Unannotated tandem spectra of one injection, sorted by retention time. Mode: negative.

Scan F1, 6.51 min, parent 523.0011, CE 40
| m/z | rel. int. |
|---|---|
| 112.984 | 38 |
| 218.062 | 80 |
| 218.089 | 100 |
| 251.127 | 55 |
| 271.000 | 33 |
| 274.992 | 29 |
| 278.987 | 27 |
| 287.223 | 51 |
| 298.994 | 38 |
| 319.116 | 36 |
| 326.984 | 29 |
| 339.001 | 29 |
| 378.982 | 59 |
| 398.988 | 34 |
| 442.990 | 33 |
| 455.244 | 30 |
| 462.995 | 30 |
| 503.011 | 29 |

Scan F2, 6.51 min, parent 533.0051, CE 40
| m/z | rel. int. |
|---|---|
| 218.067 | 100 |
| 218.093 | 23 |
| 288.989 | 72 |
| 290.986 | 24 |
| 295.264 | 32 |
| 296.266 | 67 |
| 302.987 | 49 |
| 308.995 | 75 |
| 329.003 | 81 |
| 340.985 | 45 |
| 349.007 | 51 |
| 368.978 | 35 |
| 389.025 | 21 |
| 408.988 | 22 |
| 433.001 | 22 |
| 464.286 | 34 |
| 472.998 | 24 |
| 533.008 | 59 |

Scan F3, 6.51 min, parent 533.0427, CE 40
| m/z | rel. int. |
|---|---|
| 218.040 | 24 |
| 218.074 | 43 |
| 288.989 | 100 |
| 290.986 | 39 |
| 296.268 | 38 |
| 302.985 | 53 |
| 308.995 | 78 |
| 324.986 | 21 |
| 329.002 | 83 |
| 340.984 | 45 |
| 349.008 | 58 |
| 368.978 | 45 |
| 369.021 | 26 |
| 388.978 | 25 |
| 389.027 | 29 |
| 408.993 | 40 |
| 452.984 | 26 |
| 492.999 | 33 |

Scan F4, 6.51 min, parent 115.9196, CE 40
| m/z | rel. int. |
|---|---|
| 99.925 | 48 |
| 100.925 | 1 |
| 115.920 | 100 |

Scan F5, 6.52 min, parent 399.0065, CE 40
| m/z | rel. int. |
|---|---|
| 92.928 | 19 |
| 194.924 | 19 |
| 214.993 | 20 |
| 219.108 | 50 |
| 234.999 | 24 |
| 240.989 | 21 |
| 252.988 | 37 |
| 264.989 | 22 |
| 266.986 | 24 |
| 270.999 | 19 |
| 288.989 | 18 |
| 290.985 | 91 |
| 298.992 | 25 |
| 302.986 | 20 |
| 318.977 | 78 |
| 338.985 | 100 |
| 358.993 | 88 |
| 378.989 | 88 |

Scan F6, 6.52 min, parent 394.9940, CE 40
| m/z | rel. int. |
|---|---|
| 78.958 | 37 |
| 102.948 | 18 |
| 146.938 | 18 |
| 190.928 | 24 |
| 190.992 | 15 |
| 227.201 | 24 |
| 240.989 | 32 |
| 268.982 | 20 |
| 278.981 | 16 |
| 288.988 | 16 |
| 290.983 | 19 |
| 306.978 | 27 |
| 314.984 | 76 |
| 326.984 | 23 |
| 334.991 | 58 |
| 354.984 | 67 |
| 374.990 | 58 |
| 394.998 | 100 |

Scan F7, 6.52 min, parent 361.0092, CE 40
| m/z | rel. int. |
|---|---|
| 68.995 | 19 |
| 112.984 | 10 |
| 178.993 | 11 |
| 204.989 | 10 |
| 214.993 | 15 |
| 216.990 | 11 |
| 252.988 | 79 |
| 254.985 | 11 |
| 264.990 | 12 |
| 266.986 | 11 |
| 272.996 | 29 |
| 276.991 | 12 |
| 280.981 | 50 |
| 290.985 | 40 |
| 292.986 | 19 |
| 300.989 | 86 |
| 320.997 | 78 |
| 340.980 | 100 |

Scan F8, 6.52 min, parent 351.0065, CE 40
| m/z | rel. int. |
|---|---|
| 92.995 | 11 |
| 166.992 | 12 |
| 178.992 | 16 |
| 214.992 | 20 |
| 216.989 | 27 |
| 240.989 | 18 |
| 242.988 | 11 |
| 244.983 | 20 |
| 247.000 | 13 |
| 250.993 | 12 |
| 262.992 | 17 |
| 264.989 | 15 |
| 266.983 | 17 |
| 271.002 | 22 |
| 290.984 | 100 |
| 302.985 | 34 |
| 310.991 | 59 |
| 330.994 | 51 |

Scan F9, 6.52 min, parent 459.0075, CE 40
| m/z | rel. int. |
|---|---|
| 92.994 | 31 |
| 219.248 | 100 |
| 246.999 | 41 |
| 250.993 | 39 |
| 264.990 | 50 |
| 274.995 | 38 |
| 292.984 | 36 |
| 302.988 | 57 |
| 330.983 | 49 |
| 338.989 | 67 |
| 350.987 | 33 |
| 354.981 | 68 |
| 358.990 | 79 |
| 374.984 | 33 |
| 378.990 | 69 |
| 398.987 | 69 |
| 418.991 | 80 |
| 438.996 | 68 |

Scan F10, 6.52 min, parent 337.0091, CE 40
| m/z | rel. int. |
|---|---|
| 92.995 | 9 |
| 116.994 | 17 |
| 154.991 | 8 |
| 190.992 | 10 |
| 200.880 | 15 |
| 202.992 | 9 |
| 204.988 | 10 |
| 228.989 | 29 |
| 240.989 | 19 |
| 248.995 | 19 |
| 252.989 | 8 |
| 256.981 | 25 |
| 266.986 | 41 |
| 268.981 | 25 |
| 276.988 | 50 |
| 288.989 | 17 |
| 296.997 | 54 |
| 316.979 | 100 |

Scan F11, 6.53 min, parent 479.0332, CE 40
| m/z | rel. int. |
|---|---|
| 206.898 | 100 |
| 226.993 | 38 |
| 240.989 | 29 |
| 246.999 | 34 |
| 264.990 | 41 |
| 274.886 | 64 |
| 274.995 | 42 |
| 290.982 | 34 |
| 295.000 | 37 |
| 314.987 | 31 |
| 350.989 | 33 |
| 352.987 | 47 |
| 358.986 | 32 |
| 378.987 | 66 |
| 398.993 | 49 |
| 418.995 | 64 |
| 438.999 | 82 |
| 458.996 | 44 |

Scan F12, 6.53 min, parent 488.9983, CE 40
| m/z | rel. int. |
|---|---|
| 92.995 | 20 |
| 148.956 | 25 |
| 218.092 | 100 |
| 240.987 | 17 |
| 266.987 | 21 |
| 276.989 | 22 |
| 284.930 | 20 |
| 300.989 | 19 |
| 302.986 | 18 |
| 314.986 | 20 |
| 342.983 | 25 |
| 352.854 | 19 |
| 364.988 | 19 |
| 388.989 | 30 |
| 408.995 | 32 |
| 428.997 | 37 |
| 448.990 | 43 |
| 469.000 | 43 |

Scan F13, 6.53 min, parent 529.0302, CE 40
| m/z | rel. int. |
|---|---|
| 220.185 | 100 |
| 276.987 | 77 |
| 296.996 | 58 |
| 304.984 | 44 |
| 312.991 | 37 |
| 314.989 | 44 |
| 317.001 | 35 |
| 324.991 | 65 |
| 344.997 | 62 |
| 352.984 | 29 |
| 364.998 | 52 |
| 385.009 | 48 |
| 405.011 | 28 |
| 408.988 | 30 |
| 449.002 | 46 |
| 468.997 | 29 |
| 488.998 | 30 |
| 509.011 | 42 |

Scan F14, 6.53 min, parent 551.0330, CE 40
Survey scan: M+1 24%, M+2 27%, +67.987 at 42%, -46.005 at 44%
| m/z | rel. int. |
|---|---|
| 240.990 | 13 |
| 276.988 | 32 |
| 290.986 | 20 |
| 296.995 | 17 |
| 314.987 | 13 |
| 316.995 | 12 |
| 326.986 | 100 |
| 338.985 | 13 |
| 340.985 | 18 |
| 346.990 | 69 |
| 366.998 | 54 |
| 387.005 | 46 |
| 407.012 | 36 |
| 410.987 | 17 |
| 447.011 | 16 |
| 451.000 | 20 |
| 491.008 | 14 |
| 511.010 | 18 |

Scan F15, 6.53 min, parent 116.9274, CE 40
| m/z | rel. int. |
|---|---|
| 99.925 | 18 |
| 100.925 | 2 |
| 116.928 | 100 |

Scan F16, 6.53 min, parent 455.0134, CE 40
| m/z | rel. int. |
|---|---|
| 78.958 | 20 |
| 112.985 | 11 |
| 240.989 | 25 |
| 251.127 | 34 |
| 286.993 | 11 |
| 287.223 | 100 |
| 288.990 | 12 |
| 290.985 | 99 |
| 304.984 | 13 |
| 310.992 | 54 |
| 326.984 | 26 |
| 330.998 | 48 |
| 351.004 | 17 |
| 354.980 | 27 |
| 374.982 | 37 |
| 394.990 | 35 |
| 414.984 | 31 |
| 434.997 | 36 |

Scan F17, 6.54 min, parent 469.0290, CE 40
| m/z | rel. int. |
|---|---|
| 112.985 | 23 |
| 216.987 | 23 |
| 264.989 | 100 |
| 266.986 | 23 |
| 278.987 | 34 |
| 284.995 | 96 |
| 305.002 | 81 |
| 316.987 | 24 |
| 325.010 | 58 |
| 344.978 | 30 |
| 345.015 | 28 |
| 348.993 | 22 |
| 364.984 | 26 |
| 368.992 | 34 |
| 388.984 | 46 |
| 408.986 | 44 |
| 428.986 | 47 |
| 449.015 | 40 |

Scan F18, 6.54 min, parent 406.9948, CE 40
| m/z | rel. int. |
|---|---|
| 68.994 | 15 |
| 92.994 | 17 |
| 152.995 | 16 |
| 218.963 | 24 |
| 239.165 | 13 |
| 240.988 | 18 |
| 252.989 | 19 |
| 276.990 | 13 |
| 280.985 | 13 |
| 290.984 | 33 |
| 302.986 | 16 |
| 318.977 | 24 |
| 326.984 | 54 |
| 338.988 | 15 |
| 346.988 | 45 |
| 366.981 | 65 |
| 386.996 | 54 |
| 406.993 | 100 |

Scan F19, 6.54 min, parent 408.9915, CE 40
| m/z | rel. int. |
|---|---|
| 241.181 | 12 |
| 252.989 | 29 |
| 254.987 | 10 |
| 280.981 | 17 |
| 288.986 | 17 |
| 290.988 | 12 |
| 300.988 | 24 |
| 302.985 | 27 |
| 304.982 | 59 |
| 308.983 | 13 |
| 320.995 | 14 |
| 324.989 | 21 |
| 328.982 | 29 |
| 340.981 | 24 |
| 348.989 | 33 |
| 368.983 | 37 |
| 388.994 | 35 |
| 408.989 | 100 |

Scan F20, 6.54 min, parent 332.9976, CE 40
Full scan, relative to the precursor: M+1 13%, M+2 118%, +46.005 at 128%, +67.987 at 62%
| m/z | rel. int. |
|---|---|
| 112.984 | 23 |
| 116.995 | 17 |
| 178.993 | 35 |
| 197.002 | 16 |
| 216.989 | 76 |
| 224.996 | 20 |
| 226.993 | 22 |
| 228.989 | 30 |
| 244.982 | 57 |
| 248.996 | 23 |
| 252.987 | 75 |
| 264.989 | 100 |
| 266.985 | 85 |
| 272.998 | 87 |
| 284.996 | 34 |
| 292.986 | 89 |
| 304.986 | 20 |
| 312.987 | 100 |

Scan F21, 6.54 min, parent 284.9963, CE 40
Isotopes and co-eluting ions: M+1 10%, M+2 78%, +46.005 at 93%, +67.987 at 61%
| m/z | rel. int. |
|---|---|
| 115.919 | 10 |
| 116.995 | 8 |
| 128.995 | 5 |
| 148.956 | 7 |
| 178.992 | 35 |
| 194.988 | 6 |
| 197.002 | 8 |
| 214.993 | 8 |
| 216.988 | 61 |
| 218.987 | 5 |
| 223.028 | 6 |
| 224.995 | 10 |
| 236.996 | 6 |
| 244.982 | 71 |
| 256.983 | 11 |
| 264.988 | 100 |
| 268.944 | 7 |
| 284.999 | 73 |

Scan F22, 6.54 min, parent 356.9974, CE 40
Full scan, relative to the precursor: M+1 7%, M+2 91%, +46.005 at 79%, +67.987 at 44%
| m/z | rel. int. |
|---|---|
| 92.994 | 16 |
| 116.995 | 18 |
| 154.991 | 12 |
| 202.993 | 12 |
| 218.246 | 26 |
| 228.987 | 13 |
| 240.989 | 27 |
| 252.989 | 10 |
| 266.986 | 49 |
| 268.982 | 33 |
| 276.988 | 31 |
| 288.989 | 22 |
| 290.985 | 18 |
| 292.984 | 11 |
| 296.998 | 40 |
| 316.981 | 100 |
| 336.988 | 71 |
| 356.993 | 77 |

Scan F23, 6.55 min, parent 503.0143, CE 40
| m/z | rel. int. |
|---|---|
| 112.984 | 34 |
| 116.995 | 37 |
| 220.964 | 96 |
| 240.988 | 36 |
| 252.990 | 46 |
| 267.233 | 44 |
| 290.984 | 100 |
| 302.984 | 35 |
| 310.992 | 36 |
| 326.988 | 35 |
| 338.989 | 43 |
| 358.993 | 42 |
| 378.982 | 36 |
| 402.988 | 57 |
| 422.991 | 41 |
| 442.998 | 56 |
| 462.994 | 76 |
| 483.002 | 61 |

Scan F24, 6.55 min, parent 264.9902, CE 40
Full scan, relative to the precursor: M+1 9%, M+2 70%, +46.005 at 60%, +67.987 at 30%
| m/z | rel. int. |
|---|---|
| 79.956 | 2 |
| 112.984 | 4 |
| 116.994 | 3 |
| 128.994 | 4 |
| 166.990 | 2 |
| 176.994 | 4 |
| 178.992 | 21 |
| 194.988 | 5 |
| 197.001 | 4 |
| 204.989 | 3 |
| 214.993 | 4 |
| 216.989 | 48 |
| 217.009 | 3 |
| 218.794 | 6 |
| 218.821 | 3 |
| 224.995 | 6 |
| 244.983 | 46 |
| 264.989 | 100 |

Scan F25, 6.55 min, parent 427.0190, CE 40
| m/z | rel. int. |
|---|---|
| 112.984 | 36 |
| 240.989 | 29 |
| 252.990 | 42 |
| 280.986 | 30 |
| 283.000 | 32 |
| 290.983 | 70 |
| 300.990 | 30 |
| 306.999 | 30 |
| 318.979 | 62 |
| 326.984 | 100 |
| 338.990 | 41 |
| 340.984 | 30 |
| 342.983 | 34 |
| 346.991 | 90 |
| 358.993 | 39 |
| 366.981 | 91 |
| 386.988 | 87 |
| 406.998 | 87 |

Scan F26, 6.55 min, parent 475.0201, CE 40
| m/z | rel. int. |
|---|---|
| 112.985 | 14 |
| 217.973 | 100 |
| 217.999 | 20 |
| 228.989 | 18 |
| 238.992 | 14 |
| 264.990 | 17 |
| 290.988 | 24 |
| 302.986 | 31 |
| 314.989 | 13 |
| 326.987 | 39 |
| 346.994 | 19 |
| 350.990 | 14 |
| 354.986 | 16 |
| 374.987 | 41 |
| 394.997 | 30 |
| 414.990 | 40 |
| 434.990 | 43 |
| 454.999 | 37 |

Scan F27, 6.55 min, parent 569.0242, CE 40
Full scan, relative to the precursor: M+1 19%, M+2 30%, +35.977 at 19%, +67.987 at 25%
| m/z | rel. int. |
|---|---|
| 68.994 | 18 |
| 92.994 | 16 |
| 217.848 | 58 |
| 217.875 | 62 |
| 314.989 | 33 |
| 334.995 | 14 |
| 364.983 | 100 |
| 376.994 | 15 |
| 384.986 | 48 |
| 404.998 | 45 |
| 425.002 | 41 |
| 445.010 | 30 |
| 448.990 | 13 |
| 468.994 | 16 |
| 488.993 | 18 |
| 508.994 | 20 |
| 529.000 | 17 |
| 549.018 | 19 |

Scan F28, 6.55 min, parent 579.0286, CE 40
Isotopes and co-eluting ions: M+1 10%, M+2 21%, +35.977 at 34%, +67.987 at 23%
| m/z | rel. int. |
|---|---|
| 102.955 | 88 |
| 112.984 | 45 |
| 219.201 | 56 |
| 219.228 | 83 |
| 238.931 | 49 |
| 276.989 | 48 |
| 288.990 | 60 |
| 294.997 | 47 |
| 315.003 | 61 |
| 326.987 | 100 |
| 346.991 | 64 |
| 354.981 | 60 |
| 374.988 | 62 |
| 394.993 | 60 |
| 414.995 | 35 |
| 435.004 | 43 |
| 455.010 | 38 |
| 559.005 | 35 |

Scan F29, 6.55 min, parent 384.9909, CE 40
| m/z | rel. int. |
|---|---|
| 112.984 | 100 |
| 180.972 | 12 |
| 216.989 | 4 |
| 228.989 | 4 |
| 240.988 | 8 |
| 248.960 | 13 |
| 260.996 | 4 |
| 266.986 | 5 |
| 276.988 | 8 |
| 278.985 | 11 |
| 281.001 | 3 |
| 296.994 | 4 |
| 304.986 | 4 |
| 316.981 | 5 |
| 324.988 | 10 |
| 344.974 | 12 |
| 364.981 | 15 |
| 384.993 | 20 |

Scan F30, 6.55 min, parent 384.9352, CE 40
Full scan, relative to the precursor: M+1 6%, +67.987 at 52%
| m/z | rel. int. |
|---|---|
| 112.984 | 100 |
| 180.972 | 13 |
| 216.989 | 4 |
| 220.023 | 3 |
| 228.989 | 4 |
| 240.989 | 8 |
| 248.960 | 13 |
| 260.996 | 4 |
| 266.986 | 3 |
| 276.987 | 7 |
| 278.985 | 12 |
| 281.003 | 4 |
| 296.996 | 5 |
| 304.987 | 6 |
| 316.987 | 5 |
| 324.988 | 10 |
| 344.983 | 11 |
| 364.981 | 14 |

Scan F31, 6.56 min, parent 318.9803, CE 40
| m/z | rel. int. |
|---|---|
| 116.995 | 16 |
| 118.991 | 18 |
| 154.992 | 20 |
| 168.988 | 34 |
| 182.987 | 9 |
| 202.993 | 11 |
| 204.988 | 12 |
| 219.154 | 10 |
| 232.983 | 16 |
| 238.992 | 14 |
| 250.992 | 11 |
| 251.127 | 32 |
| 254.985 | 8 |
| 259.001 | 14 |
| 278.983 | 57 |
| 290.985 | 13 |
| 298.994 | 38 |
| 318.984 | 100 |

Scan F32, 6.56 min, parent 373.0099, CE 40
| m/z | rel. int. |
|---|---|
| 208.973 | 21 |
| 216.989 | 27 |
| 225.004 | 21 |
| 228.988 | 51 |
| 242.984 | 17 |
| 248.995 | 41 |
| 264.988 | 72 |
| 266.986 | 59 |
| 268.999 | 22 |
| 284.992 | 20 |
| 292.982 | 53 |
| 302.985 | 20 |
| 304.982 | 21 |
| 312.989 | 72 |
| 324.991 | 18 |
| 332.995 | 64 |
| 352.982 | 100 |
| 357.014 | 53 |

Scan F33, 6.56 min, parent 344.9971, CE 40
| m/z | rel. int. |
|---|---|
| 116.994 | 11 |
| 152.996 | 12 |
| 190.992 | 21 |
| 214.992 | 10 |
| 218.987 | 12 |
| 228.989 | 40 |
| 238.992 | 16 |
| 240.989 | 19 |
| 256.982 | 42 |
| 264.988 | 100 |
| 266.986 | 18 |
| 276.988 | 46 |
| 278.984 | 32 |
| 284.995 | 59 |
| 296.996 | 17 |
| 304.986 | 80 |
| 316.984 | 18 |
| 324.988 | 78 |

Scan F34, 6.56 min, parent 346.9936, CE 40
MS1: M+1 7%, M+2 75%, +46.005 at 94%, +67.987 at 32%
| m/z | rel. int. |
|---|---|
| 68.995 | 8 |
| 112.984 | 6 |
| 116.995 | 7 |
| 190.992 | 9 |
| 222.999 | 6 |
| 238.992 | 16 |
| 240.989 | 39 |
| 247.000 | 8 |
| 256.984 | 7 |
| 259.000 | 5 |
| 266.989 | 11 |
| 278.983 | 35 |
| 286.990 | 12 |
| 290.987 | 6 |
| 298.993 | 8 |
| 306.978 | 68 |
| 326.985 | 64 |
| 346.991 | 100 |

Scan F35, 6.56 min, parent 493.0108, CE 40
| m/z | rel. int. |
|---|---|
| 112.984 | 40 |
| 218.271 | 40 |
| 252.988 | 40 |
| 264.988 | 34 |
| 270.924 | 34 |
| 276.990 | 41 |
| 280.985 | 41 |
| 288.987 | 32 |
| 302.985 | 33 |
| 324.991 | 42 |
| 326.987 | 35 |
| 344.941 | 100 |
| 368.991 | 37 |
| 392.980 | 35 |
| 412.992 | 56 |
| 432.993 | 71 |
| 452.995 | 59 |
| 473.005 | 65 |

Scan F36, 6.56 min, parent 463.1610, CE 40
| m/z | rel. int. |
|---|---|
| 78.958 | 5 |
| 110.984 | 2 |
| 135.044 | 9 |
| 185.021 | 3 |
| 295.264 | 100 |
| 296.268 | 2 |
| 395.267 | 3 |
| 402.982 | 2 |
| 422.986 | 2 |
| 442.992 | 2 |

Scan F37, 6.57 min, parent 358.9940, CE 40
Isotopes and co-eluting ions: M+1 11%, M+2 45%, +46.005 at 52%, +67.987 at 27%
| m/z | rel. int. |
|---|---|
| 92.994 | 7 |
| 202.990 | 8 |
| 230.985 | 6 |
| 240.987 | 8 |
| 250.992 | 14 |
| 252.988 | 11 |
| 254.985 | 20 |
| 268.983 | 9 |
| 270.997 | 8 |
| 278.980 | 10 |
| 288.988 | 7 |
| 290.985 | 43 |
| 298.991 | 17 |
| 310.991 | 6 |
| 318.977 | 40 |
| 338.983 | 43 |
| 342.963 | 8 |
| 358.991 | 100 |

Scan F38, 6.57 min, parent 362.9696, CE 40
| m/z | rel. int. |
|---|---|
| 130.983 | 13 |
| 158.977 | 27 |
| 168.989 | 20 |
| 178.992 | 12 |
| 226.965 | 14 |
| 226.992 | 12 |
| 228.988 | 17 |
| 252.989 | 14 |
| 256.983 | 24 |
| 262.992 | 18 |
| 266.985 | 18 |
| 283.000 | 24 |
| 294.983 | 15 |
| 302.984 | 100 |
| 314.985 | 16 |
| 318.979 | 36 |
| 322.990 | 74 |
| 342.981 | 63 |

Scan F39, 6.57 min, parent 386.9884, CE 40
| m/z | rel. int. |
|---|---|
| 112.985 | 21 |
| 216.989 | 33 |
| 218.174 | 59 |
| 222.998 | 24 |
| 240.988 | 38 |
| 250.994 | 20 |
| 251.127 | 31 |
| 278.982 | 26 |
| 282.977 | 25 |
| 286.991 | 27 |
| 290.985 | 30 |
| 302.987 | 22 |
| 306.985 | 41 |
| 318.977 | 30 |
| 326.983 | 87 |
| 338.988 | 22 |
| 346.990 | 89 |
| 366.988 | 100 |

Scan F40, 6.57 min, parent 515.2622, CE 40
| m/z | rel. int. |
|---|---|
| 78.958 | 22 |
| 146.960 | 33 |
| 152.995 | 33 |
| 174.955 | 71 |
| 219.853 | 10 |
| 242.943 | 28 |
| 264.991 | 10 |
| 270.999 | 11 |
| 287.223 | 100 |
| 302.985 | 19 |
| 310.932 | 10 |
| 330.978 | 14 |
| 350.983 | 15 |
| 370.993 | 10 |
| 454.997 | 10 |
| 475.003 | 12 |
| 495.008 | 11 |
| 515.263 | 86 |

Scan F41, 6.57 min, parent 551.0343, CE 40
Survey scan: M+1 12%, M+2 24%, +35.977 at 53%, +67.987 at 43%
| m/z | rel. int. |
|---|---|
| 216.988 | 17 |
| 217.953 | 28 |
| 217.994 | 37 |
| 240.987 | 15 |
| 276.989 | 31 |
| 290.987 | 17 |
| 296.996 | 25 |
| 326.986 | 100 |
| 340.983 | 29 |
| 346.992 | 89 |
| 364.984 | 14 |
| 366.998 | 43 |
| 387.005 | 51 |
| 407.009 | 36 |
| 427.020 | 19 |
| 470.995 | 15 |
| 511.006 | 17 |
| 531.019 | 20 |

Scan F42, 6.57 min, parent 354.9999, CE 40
| m/z | rel. int. |
|---|---|
| 178.992 | 12 |
| 216.988 | 19 |
| 218.987 | 14 |
| 219.048 | 27 |
| 226.993 | 13 |
| 228.988 | 31 |
| 240.988 | 15 |
| 244.985 | 20 |
| 246.999 | 14 |
| 248.995 | 14 |
| 264.988 | 20 |
| 266.985 | 55 |
| 274.993 | 21 |
| 287.223 | 13 |
| 294.976 | 45 |
| 306.983 | 17 |
| 314.984 | 100 |
| 334.991 | 66 |

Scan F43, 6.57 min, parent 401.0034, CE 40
| m/z | rel. int. |
|---|---|
| 216.988 | 15 |
| 228.988 | 19 |
| 252.986 | 16 |
| 256.984 | 14 |
| 264.988 | 23 |
| 266.984 | 21 |
| 276.989 | 17 |
| 280.984 | 13 |
| 290.985 | 36 |
| 292.980 | 19 |
| 296.995 | 18 |
| 300.987 | 31 |
| 314.987 | 14 |
| 320.994 | 30 |
| 340.981 | 100 |
| 352.985 | 15 |
| 360.989 | 60 |
| 380.989 | 60 |

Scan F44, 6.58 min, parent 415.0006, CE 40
| m/z | rel. int. |
|---|---|
| 219.161 | 44 |
| 240.989 | 66 |
| 250.993 | 25 |
| 266.989 | 28 |
| 268.982 | 39 |
| 271.001 | 27 |
| 278.987 | 30 |
| 286.993 | 25 |
| 288.990 | 30 |
| 290.981 | 47 |
| 306.983 | 38 |
| 314.983 | 64 |
| 326.983 | 62 |
| 328.986 | 34 |
| 334.989 | 63 |
| 354.982 | 79 |
| 374.987 | 100 |
| 394.997 | 97 |

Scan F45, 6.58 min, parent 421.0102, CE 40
| m/z | rel. int. |
|---|---|
| 78.958 | 31 |
| 152.995 | 37 |
| 218.945 | 56 |
| 253.217 | 100 |
| 264.989 | 49 |
| 266.986 | 39 |
| 290.983 | 42 |
| 292.982 | 36 |
| 300.985 | 39 |
| 312.988 | 34 |
| 314.984 | 42 |
| 320.994 | 45 |
| 340.980 | 99 |
| 352.982 | 44 |
| 360.988 | 59 |
| 374.246 | 30 |
| 380.987 | 72 |
| 400.997 | 74 |

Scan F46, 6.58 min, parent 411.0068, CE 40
| m/z | rel. int. |
|---|---|
| 68.995 | 20 |
| 138.909 | 22 |
| 206.897 | 81 |
| 262.994 | 21 |
| 264.988 | 38 |
| 274.885 | 61 |
| 274.994 | 18 |
| 282.999 | 20 |
| 290.988 | 19 |
| 300.991 | 22 |
| 302.984 | 92 |
| 306.982 | 19 |
| 310.995 | 22 |
| 330.977 | 58 |
| 342.984 | 19 |
| 350.984 | 87 |
| 370.989 | 84 |
| 390.982 | 100 |

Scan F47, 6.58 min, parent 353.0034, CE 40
| m/z | rel. int. |
|---|---|
| 96.959 | 23 |
| 102.947 | 23 |
| 146.937 | 21 |
| 148.956 | 19 |
| 178.992 | 19 |
| 216.989 | 57 |
| 226.992 | 18 |
| 228.988 | 31 |
| 248.995 | 24 |
| 264.989 | 70 |
| 266.986 | 100 |
| 272.995 | 16 |
| 285.000 | 24 |
| 292.982 | 59 |
| 302.988 | 16 |
| 304.982 | 28 |
| 312.988 | 65 |
| 332.983 | 81 |

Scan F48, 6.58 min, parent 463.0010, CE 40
| m/z | rel. int. |
|---|---|
| 78.958 | 3 |
| 110.984 | 3 |
| 135.044 | 6 |
| 185.022 | 3 |
| 295.264 | 100 |
| 402.982 | 3 |
| 422.990 | 2 |
| 443.004 | 2 |
| 462.999 | 6 |

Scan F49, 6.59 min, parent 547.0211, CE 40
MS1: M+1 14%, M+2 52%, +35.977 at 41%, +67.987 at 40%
| m/z | rel. int. |
|---|---|
| 206.896 | 92 |
| 262.992 | 30 |
| 264.989 | 38 |
| 276.990 | 37 |
| 303.005 | 60 |
| 314.986 | 100 |
| 323.008 | 61 |
| 334.994 | 28 |
| 342.874 | 33 |
| 342.979 | 79 |
| 362.986 | 54 |
| 363.029 | 27 |
| 382.993 | 73 |
| 402.992 | 34 |
| 423.003 | 41 |
| 466.992 | 31 |
| 486.998 | 28 |
| 507.002 | 64 |

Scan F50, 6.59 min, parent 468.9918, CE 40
| m/z | rel. int. |
|---|---|
| 112.984 | 24 |
| 252.988 | 21 |
| 264.988 | 68 |
| 266.986 | 25 |
| 278.985 | 35 |
| 284.994 | 46 |
| 300.991 | 29 |
| 305.003 | 61 |
| 325.012 | 39 |
| 340.986 | 24 |
| 344.977 | 21 |
| 345.015 | 25 |
| 368.991 | 34 |
| 388.981 | 43 |
| 408.996 | 30 |
| 428.992 | 38 |
| 448.989 | 39 |
| 468.996 | 100 |

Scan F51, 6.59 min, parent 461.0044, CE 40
| m/z | rel. int. |
|---|---|
| 68.994 | 15 |
| 217.986 | 100 |
| 240.989 | 17 |
| 264.990 | 27 |
| 268.983 | 14 |
| 272.994 | 16 |
| 276.987 | 16 |
| 302.987 | 22 |
| 314.985 | 38 |
| 336.993 | 18 |
| 340.988 | 24 |
| 352.986 | 30 |
| 360.995 | 33 |
| 380.977 | 45 |
| 400.983 | 45 |
| 420.989 | 46 |
| 440.993 | 54 |
| 461.004 | 89 |

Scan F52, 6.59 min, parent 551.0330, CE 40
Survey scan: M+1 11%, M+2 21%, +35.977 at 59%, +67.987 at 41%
| m/z | rel. int. |
|---|---|
| 240.990 | 17 |
| 276.989 | 22 |
| 290.985 | 20 |
| 326.985 | 100 |
| 340.983 | 15 |
| 346.992 | 84 |
| 354.979 | 14 |
| 367.000 | 54 |
| 387.005 | 49 |
| 407.010 | 29 |
| 410.987 | 14 |
| 427.018 | 17 |
| 430.995 | 18 |
| 450.988 | 22 |
| 470.998 | 14 |
| 491.001 | 18 |
| 511.007 | 19 |
| 530.994 | 15 |

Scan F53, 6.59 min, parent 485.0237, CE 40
| m/z | rel. int. |
|---|---|
| 78.958 | 28 |
| 140.011 | 9 |
| 196.037 | 11 |
| 218.198 | 19 |
| 269.213 | 8 |
| 285.207 | 7 |
| 287.223 | 100 |
| 288.226 | 25 |
| 288.990 | 8 |
| 290.986 | 12 |
| 300.989 | 6 |
| 340.981 | 12 |
| 376.989 | 8 |
| 380.996 | 6 |
| 384.991 | 8 |
| 404.985 | 11 |
| 445.007 | 8 |
| 465.001 | 9 |

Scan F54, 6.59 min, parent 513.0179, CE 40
| m/z | rel. int. |
|---|---|
| 78.958 | 45 |
| 152.995 | 51 |
| 218.185 | 100 |
| 264.987 | 55 |
| 267.233 | 77 |
| 276.991 | 54 |
| 288.989 | 67 |
| 308.996 | 98 |
| 326.985 | 55 |
| 329.001 | 56 |
| 340.985 | 48 |
| 349.006 | 78 |
| 364.985 | 67 |
| 368.976 | 44 |
| 432.992 | 55 |
| 452.982 | 48 |
| 473.000 | 71 |
| 493.016 | 78 |

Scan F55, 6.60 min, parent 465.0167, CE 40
| m/z | rel. int. |
|---|---|
| 78.958 | 8 |
| 252.989 | 13 |
| 272.997 | 8 |
| 280.985 | 11 |
| 288.991 | 10 |
| 290.987 | 10 |
| 295.264 | 33 |
| 296.267 | 100 |
| 297.268 | 17 |
| 300.989 | 20 |
| 318.984 | 9 |
| 320.997 | 12 |
| 340.993 | 9 |
| 364.989 | 14 |
| 384.991 | 10 |
| 404.981 | 17 |
| 424.987 | 13 |
| 444.996 | 14 |

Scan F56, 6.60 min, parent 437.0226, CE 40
| m/z | rel. int. |
|---|---|
| 216.989 | 34 |
| 240.990 | 31 |
| 241.182 | 32 |
| 252.988 | 61 |
| 266.985 | 42 |
| 272.996 | 66 |
| 288.990 | 42 |
| 290.983 | 54 |
| 293.003 | 48 |
| 308.995 | 29 |
| 316.980 | 38 |
| 326.989 | 30 |
| 328.989 | 29 |
| 336.988 | 47 |
| 356.995 | 44 |
| 376.984 | 100 |
| 396.990 | 82 |
| 416.999 | 67 |

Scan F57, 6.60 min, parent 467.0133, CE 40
| m/z | rel. int. |
|---|---|
| 219.767 | 75 |
| 252.988 | 39 |
| 278.986 | 39 |
| 290.985 | 32 |
| 298.993 | 34 |
| 300.991 | 37 |
| 302.983 | 100 |
| 322.992 | 65 |
| 338.989 | 42 |
| 340.984 | 40 |
| 342.998 | 39 |
| 358.992 | 45 |
| 363.002 | 32 |
| 366.980 | 66 |
| 386.988 | 63 |
| 406.988 | 59 |
| 426.989 | 73 |
| 446.992 | 78 |

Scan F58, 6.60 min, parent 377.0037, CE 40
| m/z | rel. int. |
|---|---|
| 104.953 | 28 |
| 202.992 | 21 |
| 219.894 | 42 |
| 240.988 | 70 |
| 242.987 | 24 |
| 266.988 | 24 |
| 268.982 | 64 |
| 276.987 | 52 |
| 288.989 | 60 |
| 290.985 | 66 |
| 292.981 | 53 |
| 296.997 | 62 |
| 308.997 | 30 |
| 316.988 | 92 |
| 326.987 | 19 |
| 328.980 | 35 |
| 336.989 | 100 |
| 356.985 | 95 |

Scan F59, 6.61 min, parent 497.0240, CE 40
| m/z | rel. int. |
|---|---|
| 92.994 | 33 |
| 219.203 | 100 |
| 219.230 | 49 |
| 264.988 | 97 |
| 284.995 | 38 |
| 288.990 | 35 |
| 292.985 | 60 |
| 302.987 | 57 |
| 312.991 | 55 |
| 326.987 | 60 |
| 332.995 | 98 |
| 352.988 | 68 |
| 376.986 | 41 |
| 396.989 | 76 |
| 416.994 | 65 |
| 436.994 | 74 |
| 456.996 | 81 |
| 476.994 | 85 |

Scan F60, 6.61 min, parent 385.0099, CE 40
| m/z | rel. int. |
|---|---|
| 112.984 | 100 |
| 180.972 | 12 |
| 216.989 | 3 |
| 219.203 | 4 |
| 228.989 | 3 |
| 240.988 | 4 |
| 248.961 | 13 |
| 266.988 | 3 |
| 276.987 | 6 |
| 278.985 | 9 |
| 281.001 | 3 |
| 296.996 | 4 |
| 304.981 | 5 |
| 314.988 | 2 |
| 316.980 | 4 |
| 324.989 | 9 |
| 344.975 | 10 |
| 364.982 | 13 |

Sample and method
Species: Edwardsiella tarda
Instrument: Agilent 6470A
Preparation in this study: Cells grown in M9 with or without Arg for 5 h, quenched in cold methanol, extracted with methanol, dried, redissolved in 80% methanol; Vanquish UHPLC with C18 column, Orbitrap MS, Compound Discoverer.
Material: Bacterial cells
Medium: M9 minimal medium
Strain: ATCC 15947
Time: 5 h
Treatment: exogenous L-arginine
Dataset: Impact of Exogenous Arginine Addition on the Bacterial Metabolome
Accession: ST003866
